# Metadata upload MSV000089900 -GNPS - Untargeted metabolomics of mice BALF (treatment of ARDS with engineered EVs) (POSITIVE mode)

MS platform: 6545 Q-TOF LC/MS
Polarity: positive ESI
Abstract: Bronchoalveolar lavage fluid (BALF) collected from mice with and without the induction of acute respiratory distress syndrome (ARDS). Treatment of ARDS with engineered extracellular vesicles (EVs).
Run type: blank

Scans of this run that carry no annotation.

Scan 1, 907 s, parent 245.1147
195.027	100
183.014	99
197.033	82
57.071	81
84.960	76
102.924	62
150.947	61
213.028	60
167.021	59
179.091	29
208.931	29
77.039	27
169.005	25
213.051	20
217.032	16
181.120	15
153.007	11
150.968	10
183.065	3

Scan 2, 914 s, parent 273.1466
273.147	100
87.064	66
229.099	56
241.070	46
68.981	43
161.056	41
196.937	35
91.056	35
255.127	31
241.988	30
83.083	28
57.067	26
216.966	17
239.045	17
225.051	17
73.894	12
87.981	12
133.082	11
57.034	7
138.026	6

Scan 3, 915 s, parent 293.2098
293.210	100
109.064	26
57.071	22
161.099	19
219.174	19
121.063	18
242.938	17
240.965	15
262.990	14
197.084	12
105.033	12
274.901	9
210.928	9
262.956	8
242.988	7
242.958	7
265.156	7
263.162	6
261.955	6
179.141	5
188.879	4
228.977	4
137.064	4
219.202	4
126.968	4
57.085	3
165.160	3
213.040	3
191.112	2
223.141	2
84.966	2
210.952	1
221.029	1
121.100	1
109.122	1

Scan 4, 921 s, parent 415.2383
295.195	100
351.132	36
415.240	17
369.235	9
215.253	8
321.213	7
351.217	7
109.101	6
296.201	6
353.923	5
352.219	5
248.918	5
181.023	5
189.077	5
67.053	4
150.094	4
352.133	3

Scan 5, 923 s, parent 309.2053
309.205	100
291.191	18
153.991	12
265.013	9
245.008	9
251.949	7
245.071	6
112.021	4
80.048	3
277.024	3
233.150	2
258.913	2
292.179	1
271.871	1
244.921	1
166.995	1
154.045	1

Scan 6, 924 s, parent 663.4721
663.480	100
495.267	78
551.330	59
607.394	57
552.333	20
608.391	11
439.204	9
131.069	7
236.950	7
497.390	6
57.912	6
496.277	6
99.118	6
601.793	6
495.215	6
617.216	6
147.116	5
532.880	4
498.391	4
127.111	3
327.085	3
503.545	3
184.071	3
425.270	3
262.111	3
577.532	2
608.344	2
614.134	2
315.278	2

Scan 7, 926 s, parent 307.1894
307.191	100
88.977	27
198.158	23
123.040	21
243.056	21
109.100	19
187.106	18
96.090	18
160.988	14
243.906	7
225.042	6
88.994	6
224.975	6
253.195	6
225.969	5
243.083	4
145.837	1

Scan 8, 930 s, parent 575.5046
575.504	100
570.314	4
346.203	4
544.486	3
351.228	2
555.640	2
150.057	2
294.096	2
543.205	2
261.106	2
557.871	2
566.831	1
267.064	1
543.915	1
565.920	1
544.111	1
349.160	1
560.585	1
80.946	1
546.069	1

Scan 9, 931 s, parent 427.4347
427.432	100
339.344	21
395.405	13
157.106	4
378.994	3
113.076	3
296.985	3
411.768	3
412.769	3
99.047	2
394.910	2
283.280	2
395.256	2
324.326	2
406.916	2
395.028	1
409.346	1
99.087	1
359.344	1
412.254	1
340.347	1
396.002	1
411.792	1
395.176	1
339.694	1
86.097	1

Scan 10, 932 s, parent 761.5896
184.074	100
185.076	11
761.588	11

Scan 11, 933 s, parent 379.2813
379.281	100
295.192	88
71.086	70
315.089	30
281.181	27
279.218	25
346.974	23
223.164	21
206.038	19
171.121	18
235.012	16
124.998	16
179.073	16
207.066	15
204.890	15
162.946	14
283.920	13
136.932	13
89.057	12
198.939	12
234.122	11
200.934	10
192.960	10
296.200	9
267.098	9
296.930	8
256.999	8
347.252	8
280.202	8
153.012	8
314.887	8
277.151	8
261.020	7
86.094	6
360.841	6
184.068	6

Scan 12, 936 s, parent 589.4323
589.430	100
319.155	6
57.072	5
133.081	4
311.265	3
366.230	3
373.029	3
510.178	3
478.323	2
339.259	2
502.771	2
470.055	2
323.221	2
462.818	2
219.026	2
576.509	2
81.067	2
571.946	2
313.284	2
329.210	2
557.928	2
323.114	1
252.138	1
550.318	1
431.189	1
60.083	1
367.193	1
119.089	1
285.237	1
314.279	1
487.189	1
528.906	1
390.368	1
291.127	1
103.073	1
507.367	1

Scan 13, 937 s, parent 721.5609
184.073	100
185.078	18
721.555	12
86.098	4

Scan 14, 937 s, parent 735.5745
184.074	100
185.078	17
735.572	12

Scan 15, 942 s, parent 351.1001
81.068	100
58.067	45
90.975	37
319.185	36
251.012	32
88.981	31
135.115	30
264.874	25
287.935	24
195.136	22
233.070	21
277.180	17
244.987	7
161.953	7
251.138	6
277.197	5
280.773	4
81.100	3

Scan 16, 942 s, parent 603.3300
335.126	100
291.193	55
291.230	19
146.982	4
227.130	3
479.182	3

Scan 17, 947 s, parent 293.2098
293.212	100
149.024	51
121.064	28
81.070	27
191.163	27
170.010	26
218.057	23
217.053	23
141.102	22
261.039	20
134.940	17
140.016	17
183.065	16
165.088	14
215.184	12
247.044	10
246.911	10
129.052	9
260.975	8
105.034	8
108.091	8
212.216	7
225.014	6
232.981	5
166.987	4
192.990	4
57.068	4
165.118	2
140.037	2
170.049	2

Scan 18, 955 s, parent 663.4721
551.330	100
663.480	84
607.391	69
495.266	53
552.337	14
57.071	12
608.396	12
439.205	9
497.383	6
357.144	6
203.179	4
496.273	4
599.175	3

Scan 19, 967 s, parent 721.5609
184.073	100
185.077	13
721.556	10
125.000	4
60.079	3

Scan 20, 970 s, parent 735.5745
184.074	100
185.077	14
735.572	11
86.096	5
184.123	3

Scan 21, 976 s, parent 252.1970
120.044	100
216.935	94
219.981	67
173.955	50
88.065	46
82.070	39
178.163	37
174.957	31
183.067	30
60.081	30
202.955	27
200.934	20
120.878	14

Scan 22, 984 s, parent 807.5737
184.074	100
185.077	13
807.573	12
749.508	10
86.097	8
146.981	4

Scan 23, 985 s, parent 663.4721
551.329	100
495.267	78
607.393	67
608.395	27
552.331	19
57.070	19
497.385	14
519.368	10
439.212	8
478.333	6
496.267	6
83.049	4
503.189	4
177.115	4
239.242	3
495.477	3
378.107	3

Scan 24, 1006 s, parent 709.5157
608.393	100
664.455	84
552.332	56
496.272	28
73.066	21
551.323	19
591.937	15
439.197	14
665.463	12
64.977	12
663.445	11
181.083	11
553.332	10
315.272	10
262.078	9
266.020	9
469.324	9
133.086	9
86.094	8
646.493	8
476.322	7
206.060	7
499.286	7
502.333	7
607.401	6
138.137	6
71.046	6
671.046	6
381.242	5
186.077	5
314.961	5
440.210	5
504.342	4
608.306	3

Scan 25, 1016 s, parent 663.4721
663.479	100
551.329	60
607.392	36
495.268	33
608.392	14
552.336	9
497.388	8
57.069	8
439.205	7
496.272	5
497.322	4
383.141	4
519.362	3
317.176	2
496.174	2

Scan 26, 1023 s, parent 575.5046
575.504	100
492.805	4
71.087	3
371.158	2
439.155	1
138.101	1
543.174	1
209.773	1
511.124	1

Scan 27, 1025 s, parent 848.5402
780.551	100
781.553	23
721.477	22
146.983	18
184.072	17
86.097	10
598.490	7
185.114	7
597.491	7
221.082	6
511.543	6
848.546	5
468.093	5
722.485	4
502.324	4
89.062	4
353.199	4
699.960	4
385.276	4
237.069	4
305.983	4

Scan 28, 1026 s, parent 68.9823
69.045	100

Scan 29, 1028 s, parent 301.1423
237.171	100
301.145	90
199.120	84
208.983	54
84.089	52
283.944	48
130.158	40
123.113	36
109.100	35
100.083	35
175.150	27
97.096	25
157.102	23
251.128	19
133.014	14
198.939	10
94.936	8
248.245	7
209.016	7
109.129	5
199.179	4

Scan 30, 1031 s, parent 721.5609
184.074	100
185.078	16
721.560	11
133.087	4

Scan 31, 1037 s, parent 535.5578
535.559	100
268.300	27
242.285	13
478.332	8
279.218	4
489.316	3
85.098	3
502.329	3
337.182	3
162.133	3
97.101	2
175.992	2
444.396	2
221.137	2
240.100	2
233.067	1
454.974	1
109.099	1
269.293	1
280.219	1
488.302	1
505.347	1

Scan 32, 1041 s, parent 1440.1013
1440.099	100
184.074	94
706.538	45
734.570	43
707.544	14
756.548	5
622.483	4
735.562	4
198.088	4
720.549	3
732.561	3
783.578	3
754.542	3
1355.911	3

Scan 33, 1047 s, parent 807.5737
184.074	100
807.575	17
185.076	15
86.095	3

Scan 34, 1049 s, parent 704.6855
363.336	100
364.340	87
184.073	17
365.346	3

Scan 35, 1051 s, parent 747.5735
747.576	100
575.499	8
184.074	7
663.427	4
575.538	3
337.274	2
576.508	2
739.115	2
284.922	1
585.522	1
406.334	1
695.459	1
407.328	1
544.394	1
715.546	1
737.275	1
575.683	1
730.048	1
703.669	1
576.152	1

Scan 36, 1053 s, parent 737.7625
397.416	100
341.354	93
184.074	39
186.080	14
186.221	10
398.420	9
185.077	9
57.071	4
86.098	4
597.484	3
185.057	3

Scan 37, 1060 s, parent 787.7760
184.075	100
419.398	86
391.366	65
185.076	9
392.370	5
420.399	4
86.096	4

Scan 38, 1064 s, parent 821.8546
369.386	100
453.480	85
454.485	14
370.388	9
184.073	8
502.330	6
71.084	5
185.070	5
397.415	4
398.421	4

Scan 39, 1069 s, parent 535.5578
535.556	100
514.855	2
513.114	2
399.775	1
523.422	1
268.300	1
518.363	1
505.170	1
479.337	1
516.343	1

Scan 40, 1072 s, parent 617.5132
617.513	100
319.154	3
586.289	2
561.460	2
572.237	2
85.100	2
479.183	2
583.834	2
303.219	1
436.828	1
484.128	1
440.204	1
392.391	1
391.372	1
525.180	1
571.223	1
562.156	1
537.234	1
615.116	1
478.335	1
470.353	1
558.283	1
